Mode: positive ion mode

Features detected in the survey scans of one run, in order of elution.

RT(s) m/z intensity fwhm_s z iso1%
239 341.131 3.1e1 4 - -
239 338.006 3.9e1 3 - -
240 225.148 6.6e1 3 - -
240 189.127 4.6e1 5 - -
241 440.112 1.2e2 2 - -
241 149.096 6.1e1 3 - -
241 163.111 3.9e1 3 - -
241 161.135 3.2e1 3 - -
242 977.396 3.5e1 2 - -
243 111.981 3.2e1 2 - -
244 492.157 3.2e1 2 - -
246 757.214 5.8e1 4 - -
246 154.990 4.1e1 17 - -
248 154.991 3.1e1 10 - -
248 111.987 3.1e1 5 - -
250 207.067 6.0e1 2 - -
250 1344.356 1.2e2 5 - -
253 484.182 5.6e1 3 1 18
253 162.095 3.9e1 3 - -
253 476.307 3.8e1 3 - -
255 648.072 5.6e1 4 - -
256 102.014 4.0e1 20 - -
256 162.053 3.4e1 3 - -
256 127.040 3.8e1 5 - -
257 340.156 7.7e1 3 - -
257 377.050 6.3e1 4 - -
257 111.981 3.2e1 7 - -
262 575.176 9.5e1 4 1 31
262 154.987 4.2e1 5 - -
263 510.165 3.1e1 3 - -
264 186.960 6.2e1 5 - -
265 512.201 6.3e1 3 - -
265 102.014 4.0e1 9 - -
267 224.076 4.3e1 4 - -
267 422.024 3.4e1 3 - -
268 130.065 8.8e1 3 - -
268 800.339 6.8e1 4 - -
268 110.096 4.3e1 3 - -
268 504.012 4.1e1 3 - -
268 206.051 3.8e1 3 - -
268 394.092 3.3e1 4 - -
268 208.082 1.1e2 3 - -
268 370.133 6.3e1 4 - -
268 421.017 6.2e1 4 - -
268 205.043 3.5e1 3 - -
271 154.989 3.4e1 8 - -
273 440.114 1.1e2 3 - -
273 165.125 3.4e1 4 - -
273 225.147 9.1e1 3 - -
273 165.129 4.6e1 4 - -
274 575.171 3.9e1 6 - -
275 111.985 3.7e1 5 - -
275 182.979 3.3e1 18 - -
277 632.079 3.9e1 4 - -
279 503.192 6.1e1 3 - -
280 503.197 6.6e1 4 - -
280 130.009 6.3e1 82 - -
282 219.101 9.0e1 3 - -
283 783.308 4.9e1 4 - -
283 410.031 3.9e1 5 - -
284 237.111 3.0e1 4 - -
286 102.014 4.5e1 24 - -
286 397.164 3.4e1 6 - -
287 141.961 7.8e1 11 - -
287 441.138 7.6e1 5 - -
287 111.983 4.0e1 9 - -
288 355.119 6.3e1 6 - -
288 436.180 5.8e1 3 - -
288 325.110 3.4e1 7 - -
288 188.114 4.3e1 6 - -
289 186.958 8.6e1 34 - -
290 186.957 6.6e1 5 - -
292 435.022 6.4e1 4 - -
293 351.016 7.2e1 6 - -
293 589.118 4.7e1 5 - -
293 367.020 4.6e1 3 - -
293 1078.164 1.2e2 3 1 70
293 739.083 7.3e1 7 - -
293 327.071 6.9e1 9 - -
293 393.053 6.2e1 4 - -
293 1413.238 5.0e1 4 - -
293 1043.217 3.7e1 3 1 70
293 547.143 3.2e1 3 - -
294 719.112 1.2e2 5 - -
294 1073.169 1.0e2 5 - -
294 987.209 1.0e2 4 - -
294 1414.248 9.4e1 3 - -
294 706.126 8.2e1 5 - -
294 619.069 7.3e1 5 - -
294 413.019 7.0e1 5 - -
294 1418.255 6.8e1 4 - -
294 733.092 6.1e1 8 - -
294 1060.155 6.0e1 3 1 85
294 503.118 6.0e1 3 - -
294 369.101 5.7e1 3 - -
294 665.141 5.7e1 4 - -
294 373.076 5.6e1 5 - -
294 207.291 4.6e1 3 - -
294 664.129 4.2e1 4 - -
294 440.013 4.1e1 5 - -
294 1228.173 3.9e1 4 - -
294 438.031 3.2e1 6 - -
294 363.071 1.2e2 5 - -
294 1385.284 1.1e2 3 1 67
294 681.165 1.1e2 3 - -
294 1038.275 5.3e1 3 - -
294 1419.283 3.8e1 3 - -
294 357.082 3.4e1 5 - -
295 229.975 7.4e1 10 - -
295 412.009 7.2e1 3 - -
295 351.010 6.9e1 5 - -
295 355.063 6.6e1 8 - -
295 435.030 6.1e1 3 - -
295 531.120 5.1e1 4 - -
295 391.062 4.1e1 3 - -
295 602.071 3.4e1 2 - -
295 436.180 8.4e1 3 - -
295 469.177 5.4e1 5 - -
295 365.171 4.6e1 5 - -
295 441.135 4.4e1 4 - -
297 251.184 4.6e1 5 - -
297 366.043 3.5e1 8 - -
298 393.999 1.1e2 5 - -
298 738.093 7.3e1 10 - -
298 529.028 5.7e1 4 - -
298 102.017 3.5e1 5 - -
298 740.085 3.0e1 4 - -
298 703.142 1.2e2 5 - -
298 1129.080 3.7e1 3 1 66
298 350.012 3.3e1 4 - -
298 1128.085 3.2e1 5 - -
298 743.073 3.2e1 2 - -
299 699.193 7.3e1 4 - -
299 733.080 6.9e1 4 - -
299 399.007 4.7e1 6 - -
299 707.133 4.3e1 3 - -
299 331.122 3.3e1 4 - -
299 545.120 3.2e1 3 - -
299 372.129 7.9e1 3 - -
299 518.136 3.4e1 4 - -
299 600.064 3.1e1 3 - -
300 394.003 7.8e1 3 - -
304 186.958 7.8e1 24 1 12
304 111.981 3.3e1 9 - -
304 182.191 1.1e2 4 - -
304 538.230 3.2e1 4 - -
306 111.986 3.7e1 2 - -
307 559.200 5.3e1 4 - -
307 335.058 4.7e1 4 - -
307 317.051 3.1e1 3 - -
308 612.111 4.2e1 4 - -
312 420.060 4.4e1 5 - -
312 124.112 1.2e2 5 - -
312 400.145 7.7e1 6 - -
312 647.123 6.3e1 10 - -
312 386.156 3.7e1 4 - -
312 439.066 3.6e1 3 - -
313 408.108 1.0e2 4 - -
313 847.260 5.7e1 4 1 39
313 440.064 3.1e1 6 - -
313 204.086 8.0e1 5 - -
313 238.091 7.5e1 4 - -
313 438.074 7.0e1 3 - -
313 520.027 6.7e1 4 - -
313 224.094 5.2e1 4 - -
314 223.101 6.1e1 4 - -
314 188.111 9.2e1 6 - -
314 238.094 7.9e1 4 - -
317 472.160 3.3e1 5 - -
317 182.975 3.3e1 9 - -
318 111.982 3.9e1 8 - -
320 186.957 8.4e1 23 - -
321 839.334 5.2e1 7 - -
323 154.991 4.4e1 35 - -
324 502.173 4.5e1 5 - -
325 154.987 4.0e1 3 - -
325 593.188 3.3e1 7 - -
325 158.003 1.2e2 258 - -
325 592.175 6.9e1 6 - -
325 207.068 4.3e1 6 - -
328 111.985 3.8e1 16 - -
330 102.014 4.6e1 33 - -
333 111.981 3.3e1 6 - -
341 575.176 7.0e1 8 - -
342 154.990 5.4e1 28 - -
343 665.274 4.6e1 4 - -
343 207.156 3.4e1 7 - -
344 112.016 4.0e1 29 - -
345 809.326 7.8e1 7 1 59
345 369.114 6.4e1 8 - -
346 111.983 4.0e1 7 - -
346 309.228 3.7e1 10 - -
347 102.015 4.6e1 24 - -
352 112.017 4.3e1 17 - -
354 434.077 6.1e1 4 1 33
354 536.044 3.8e1 6 - -
354 422.124 1.0e2 8 1 24
354 531.042 5.4e1 7 - -
354 516.073 4.1e1 8 - -
354 548.048 3.0e1 3 - -
355 252.108 1.1e2 8 - -
355 218.102 9.5e1 5 - -
355 875.290 6.1e1 5 - -
355 502.084 4.2e1 6 - -
356 138.128 1.2e2 7 1 14
357 467.074 3.1e1 5 - -
357 516.064 3.2e1 4 - -
358 414.161 9.2e1 9 1 24
358 635.271 4.1e1 8 - -
360 111.982 4.5e1 15 - -
361 325.107 4.2e1 8 - -
363 186.958 9.1e1 56 - -
365 102.013 4.0e1 13 - -
366 154.988 5.3e1 7 - -
368 543.207 3.5e1 6 - -
370 575.184 3.9e1 3 - -
372 169.980 3.2e1 22 - -
375 575.179 5.7e1 5 - -
380 543.212 1.0e2 7 - -
380 115.965 3.1e1 59 - -
381 596.120 3.7e1 8 - -
381 525.194 8.0e1 9 - -
381 575.173 3.5e1 3 - -
382 543.204 1.0e2 10 1 28
382 111.982 3.8e1 4 - -
383 191.142 4.4e1 2 - -
385 191.146 3.0e1 3 1 20
386 143.041 3.0e1 26 - -
387 111.984 4.4e1 25 - -
390 159.967 3.0e1 11 - -
393 186.958 1.1e2 62 - -
395 154.993 4.2e1 4 - -
396 159.965 3.0e1 16 - -
397 169.979 3.4e1 18 1 15
397 156.973 3.2e1 6 - -
400 154.991 5.1e1 9 - -
404 141.960 8.4e1 188 - -
408 154.991 5.3e1 11 - -
413 139.985 3.1e1 6 - -
415 102.014 5.0e1 34 - -
416 171.996 3.1e1 7 - -
418 112.016 5.3e1 71 - -
418 159.967 3.0e1 11 - -
424 111.981 3.7e1 5 - -
425 154.988 6.0e1 24 - -
425 102.013 4.3e1 12 - -
432 111.985 4.4e1 26 - -
435 159.966 3.3e1 20 - -
435 169.976 3.0e1 3 - -
436 102.014 4.2e1 11 - -
440 115.965 3.1e1 66 - -
444 149.956 3.1e1 5 - -
451 139.988 3.0e1 10 - -
453 169.979 3.5e1 9 - -
454 154.993 4.8e1 7 - -
456 182.980 3.6e1 8 - -
462 102.014 4.9e1 22 - -
464 186.958 1.0e2 50 - -
465 169.980 3.3e1 3 - -
466 102.017 5.1e1 7 - -
468 154.992 5.4e1 10 - -
473 102.014 4.4e1 14 - -
473 169.980 3.6e1 22 - -
473 130.967 1.2e2 284 - -
475 154.988 5.4e1 11 - -
476 139.987 3.5e1 13 - -
479 482.222 3.4e1 6 - -
479 128.952 1.1e2 240 - -
480 182.976 4.6e1 5 - -
482 171.992 3.0e1 8 - -
488 102.012 4.2e1 8 - -
489 111.984 4.5e1 14 - -
490 156.972 3.4e1 16 - -
490 149.955 3.6e1 16 - -
494 159.969 3.2e1 4 - -
494 115.969 3.2e1 4 - -
496 154.989 5.8e1 20 - -
497 228.194 5.0e1 7 - -
499 169.979 4.5e1 20 - -
501 102.014 5.0e1 8 - -
501 228.196 4.9e1 9 1 21
504 115.966 3.2e1 16 - -
505 182.979 3.7e1 5 - -
506 111.984 5.3e1 40 - -
510 130.009 8.4e1 209 - -
510 171.993 3.2e1 24 - -
512 102.015 4.3e1 25 - -
514 115.966 3.6e1 36 - -
514 184.980 3.0e1 4 - -
520 186.958 1.1e2 47 - -
520 159.967 3.4e1 12 - -
521 141.961 7.9e1 61 - -
523 110.018 5.5e1 229 - -
527 139.986 3.0e1 5 - -
528 112.964 3.0e1 16 - -
529 149.957 3.8e1 4 - -
530 184.985 3.2e1 6 - -
530 139.989 3.2e1 17 - -
531 154.991 5.0e1 12 - -
531 102.015 4.1e1 9 - -
532 111.985 5.0e1 19 - -
532 149.952 3.0e1 5 - -
535 790.385 1.0e2 9 1 48
535 409.162 6.3e1 25 - -
535 486.100 5.8e1 11 - -
535 281.104 5.7e1 7 - -
536 474.248 1.0e2 21 - -
536 466.221 6.4e1 18 - -
536 489.237 3.0e1 3 - -
536 432.236 1.2e2 14 1 24
536 121.066 9.5e1 15 - -
536 466.225 7.5e1 5 - -
536 369.170 4.3e1 7 - -
537 487.100 3.8e1 8 - -
537 419.223 7.0e1 9 - -
537 149.952 4.6e1 5 - -
537 488.266 4.1e1 6 - -
538 149.955 3.0e1 10 - -
541 475.257 3.3e1 10 - -
542 154.988 5.2e1 9 - -
542 425.134 4.6e1 7 - -
544 486.094 5.4e1 12 - -
546 182.984 3.7e1 4 - -
547 281.102 3.9e1 3 - -
548 139.990 3.2e1 4 - -
549 154.992 3.8e1 8 - -
550 425.140 3.7e1 9 - -
551 419.225 6.8e1 21 - -
553 389.186 4.6e1 11 - -
553 111.986 3.7e1 8 - -
553 281.104 3.0e1 8 - -
554 486.100 3.6e1 3 - -
557 154.993 4.1e1 7 - -
558 102.012 3.8e1 8 - -
560 154.989 4.6e1 4 - -
560 184.985 3.1e1 12 - -
560 158.003 1.0e2 116 - -
560 186.958 1.0e2 63 - -
562 404.205 7.4e1 7 - -
562 432.240 7.4e1 9 - -
562 141.962 7.4e1 9 - -
563 115.966 3.4e1 21 - -
563 154.989 4.6e1 9 - -
563 102.013 3.7e1 3 - -
564 389.186 3.1e1 3 - -
565 169.980 3.2e1 11 - -
566 111.984 4.6e1 19 - -
567 159.966 3.2e1 27 - -
568 182.982 3.1e1 5 - -
575 128.950 7.9e1 7 - -
575 141.961 6.9e1 20 - -
579 242.284 3.1e1 15 - -
579 182.977 4.5e1 6 - -
581 154.987 4.9e1 7 - -
582 149.953 4.1e1 22 - -
583 141.958 5.4e1 5 - -
584 159.967 3.2e1 5 - -
585 242.284 3.3e1 5 - -
586 111.986 4.0e1 10 - -
586 149.955 3.7e1 18 - -
587 102.013 3.3e1 28 - -
593 139.988 4.2e1 11 - -
595 346.297 3.5e1 4 - -
597 101.071 3.1e1 16 - -
598 111.982 3.8e1 10 - -
599 191.178 3.2e1 3 - -
600 154.991 4.5e1 6 - -
601 346.292 7.5e1 10 - -
602 159.967 3.0e1 14 - -
605 186.959 9.3e1 17 - -
605 191.181 3.4e1 10 - -
606 346.296 6.0e1 19 - -
606 135.117 3.0e1 38 - -
607 171.992 3.6e1 4 - -
607 169.980 3.1e1 12 - -
608 182.973 4.1e1 5 - -
608 154.988 4.1e1 6 - -
609 111.983 3.9e1 13 - -
610 184.991 3.0e1 4 - -
610 154.991 4.6e1 3 - -
610 184.984 3.3e1 4 - -
610 102.013 3.1e1 10 - -
614 130.009 6.8e1 107 - -
617 368.305 3.4e1 8 - -
619 154.991 4.2e1 7 - -
619 354.284 6.1e1 10 - -
622 390.323 3.7e1 15 - -
623 141.960 6.4e1 4 - -
623 102.013 3.0e1 11 - -
625 354.286 6.5e1 6 - -
625 346.295 5.0e1 13 - -
626 149.954 4.6e1 31 - -
626 154.991 4.0e1 3 - -
627 186.957 7.8e1 5 - -
627 141.961 6.4e1 9 - -
630 154.988 3.7e1 5 - -
633 186.960 7.1e1 5 - -
633 354.285 5.9e1 23 - -
634 115.965 3.0e1 5 - -
635 368.300 3.1e1 12 - -
